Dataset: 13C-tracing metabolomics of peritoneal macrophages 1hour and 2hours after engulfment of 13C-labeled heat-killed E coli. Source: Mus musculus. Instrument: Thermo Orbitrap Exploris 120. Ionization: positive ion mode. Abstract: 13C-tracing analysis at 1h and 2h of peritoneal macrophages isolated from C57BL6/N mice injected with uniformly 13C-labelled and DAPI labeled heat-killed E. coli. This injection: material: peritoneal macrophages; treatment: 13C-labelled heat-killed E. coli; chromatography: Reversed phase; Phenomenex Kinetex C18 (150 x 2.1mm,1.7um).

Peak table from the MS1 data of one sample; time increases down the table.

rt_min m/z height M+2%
0.65 247.042 7.4e5 -
0.65 205.118 7.2e5 -
0.65 187.108 6.3e5 -
0.65 349.054 4.5e5 -
0.65 386.047 3.3e5 -
0.65 371.036 1.8e5 -
0.65 263.016 8.5e4 -
0.65 228.098 8.3e4 -
0.65 227.100 7.4e4 -
0.66 144.605 7.8e5 -
0.66 288.203 6.7e5 -
0.66 271.153 1.4e5 -
0.66 436.243 1.4e5 -
0.66 159.113 8.8e4 -
0.66 282.120 8.4e4 -
0.66 123.103 8.1e5 -
0.66 219.134 8.0e5 -
0.66 175.108 5.5e5 -
0.66 413.746 5.3e5 -
0.66 405.209 4.7e5 -
0.66 269.088 4.2e5 -
0.66 248.149 4.0e5 -
0.66 246.145 3.8e5 -
0.66 243.183 3.5e5 -
0.66 233.113 3.5e5 -
0.66 206.130 3.1e5 -
0.66 294.181 2.8e5 -
0.66 384.772 2.7e5 -
0.66 269.113 2.5e5 -
0.66 310.140 2.4e5 -
0.66 770.734 1.9e5 -
0.66 239.103 1.8e5 -
0.66 119.090 1.8e5 -
0.66 660.772 1.8e5 -
0.66 152.076 1.7e5 -
0.66 660.629 1.6e5 -
0.66 148.096 1.6e5 -
0.66 473.266 1.5e5 -
0.66 412.743 1.3e5 -
0.66 202.180 1.3e5 -
0.66 310.176 1.3e5 -
0.66 303.145 1.2e5 -
0.66 306.159 1.1e5 -
0.66 297.108 9.9e4 -
0.66 346.191 9.5e4 -
0.66 188.115 8.4e4 -
0.66 667.078 8.3e4 -
0.66 296.124 7.9e4 -
0.66 610.050 7.6e4 -
0.66 346.442 6.9e4 -
0.66 268.127 6.4e4 -
0.66 346.047 6.2e4 -
0.66 244.166 5.8e4 -
0.66 161.128 5.4e4 -
0.66 251.070 5.1e4 -
0.66 450.032 4.8e4 -
0.66 258.145 4.6e4 -
0.66 291.070 6.6e5 -
0.66 269.161 6.5e5 -
0.66 189.123 6.4e5 -
0.66 247.129 3.7e5 -
0.66 261.144 3.1e5 -
0.66 307.044 3.1e5 -
0.66 260.160 3.0e5 -
0.66 322.187 2.7e5 -
0.66 218.139 2.4e5 -
0.66 233.150 2.2e5 -
0.66 102.128 2.2e5 -
0.66 169.036 2.1e5 -
0.66 268.104 2.1e5 -
0.66 191.111 2.0e5 -
0.66 194.118 1.8e5 -
0.66 163.054 1.8e5 -
0.66 213.123 1.3e5 -
0.66 139.050 1.3e5 -
0.66 770.567 1.2e5 -
0.66 152.054 9.3e4 -
0.66 241.155 9.2e4 -
0.66 283.129 7.8e4 -
0.66 229.155 7.4e4 -
0.66 237.090 6.0e4 -
0.66 170.081 5.6e4 -
0.66 198.087 5.3e4 -
0.66 211.105 4.6e4 -
0.66 278.117 4.4e4 -
0.66 311.124 4.3e4 -
0.67 253.118 3.5e5 -
0.67 203.139 2.6e5 -
0.67 261.058 2.5e5 -
0.67 271.075 1.9e5 -
0.67 441.788 8.8e4 -
0.67 294.861 7.8e4 -
0.67 279.101 6.2e4 -
0.67 294.145 5.9e4 -
0.67 142.948 4.0e5 -
0.67 104.107 2.9e5 -
0.67 261.088 2.2e5 -
0.67 122.081 2.2e5 -
0.67 148.004 1.8e5 -
0.67 262.907 1.7e5 -
0.67 133.061 1.4e5 -
0.67 169.986 1.4e5 -
0.67 207.080 9.1e4 -
0.67 175.002 7.9e4 -
0.67 221.095 7.4e4 -
0.67 80.948 6.8e4 -
0.67 150.128 6.7e4 -
0.67 241.102 6.6e4 -
0.68 90.526 8.6e5 -
0.68 465.968 7.4e4 -
0.68 382.866 4.5e4 -
0.68 159.028 2.0e5 -
0.68 215.139 8.1e4 -
0.69 126.022 5.2e5 -
0.69 134.045 3.6e5 -
0.69 106.050 1.8e5 -
0.69 137.119 1.2e5 -
0.69 122.027 3.5e5 -
0.69 120.066 2.2e5 -
0.69 184.073 2.1e5 -
0.69 153.139 1.2e5 -
0.69 91.027 5.1e4 -
0.70 147.076 9.0e5 -
0.70 258.110 5.4e5 -
0.70 130.050 3.6e5 -
0.70 121.088 2.8e5 -
0.70 91.113 1.0e5 -
0.70 102.092 5.2e4 -
0.70 267.134 5.2e4 -
0.70 136.115 1.2e5 -
0.70 153.077 1.1e5 -
0.70 218.984 9.5e4 -
0.70 217.155 7.2e4 -
0.71 138.122 8.6e5 -
0.71 560.079 2.6e5 -
0.71 279.093 2.4e5 -
0.71 381.986 1.6e5 -
0.71 236.957 1.1e5 -
0.71 344.014 1.1e5 -
0.71 195.968 1.0e5 -
0.71 174.957 1.0e5 -
0.71 331.054 5.0e4 -
0.71 448.291 4.8e4 -
0.71 384.151 4.5e4 -
0.71 477.104 4.3e4 -
0.71 202.078 7.9e5 -
0.71 172.956 2.4e5 -
0.71 443.986 1.6e5 -
0.71 72.081 1.6e5 -
0.71 74.060 9.7e4 -
0.71 349.018 9.6e4 -
0.71 177.958 8.9e4 -
0.71 76.039 6.4e4 -
0.71 229.907 6.0e4 -
0.71 268.141 5.5e4 -
0.71 238.952 4.9e4 -
0.71 88.076 4.6e4 -
0.71 275.935 4.6e4 -
0.71 100.076 1.7e5 -
0.71 234.957 8.9e4 -
0.71 259.021 7.4e4 -
0.71 285.917 6.3e4 -
0.71 383.983 5.2e4 -
0.71 241.216 4.7e4 -
0.72 174.953 7.9e4 -
0.72 291.907 5.0e4 -
0.72 224.948 1.2e5 -
0.72 283.263 9.7e4 -
0.72 302.020 6.4e4 -
0.72 69.045 6.3e4 -
0.72 97.534 5.4e4 -
0.72 210.009 4.8e4 -
0.73 187.000 2.8e5 -
0.73 146.027 2.8e5 7
0.73 193.930 1.2e5 -
0.73 211.941 5.9e4 -
0.73 252.944 4.8e4 -
0.73 74.096 4.6e4 -
0.73 149.037 4.5e4 -
0.73 227.201 4.5e4 -
0.73 141.114 3.0e5 -
0.73 203.081 1.8e5 -
0.73 104.053 1.0e5 -
0.73 181.996 6.3e4 -
0.74 102.034 6.3e5 -
0.74 403.233 5.8e5 -
0.74 133.032 2.5e5 -
0.74 155.075 2.1e5 -
0.74 125.986 2.1e5 -
0.74 343.212 1.4e5 -
0.74 329.160 6.9e4 -
0.74 187.000 2.5e5 -
0.74 90.008 8.7e4 -
0.75 105.520 5.3e4 -
0.75 145.990 4.8e4 -
0.75 82.022 4.7e4 -
0.75 81.521 8.6e5 -
0.75 99.531 3.9e5 -
0.75 168.983 1.3e5 -
0.75 127.979 6.8e4 -
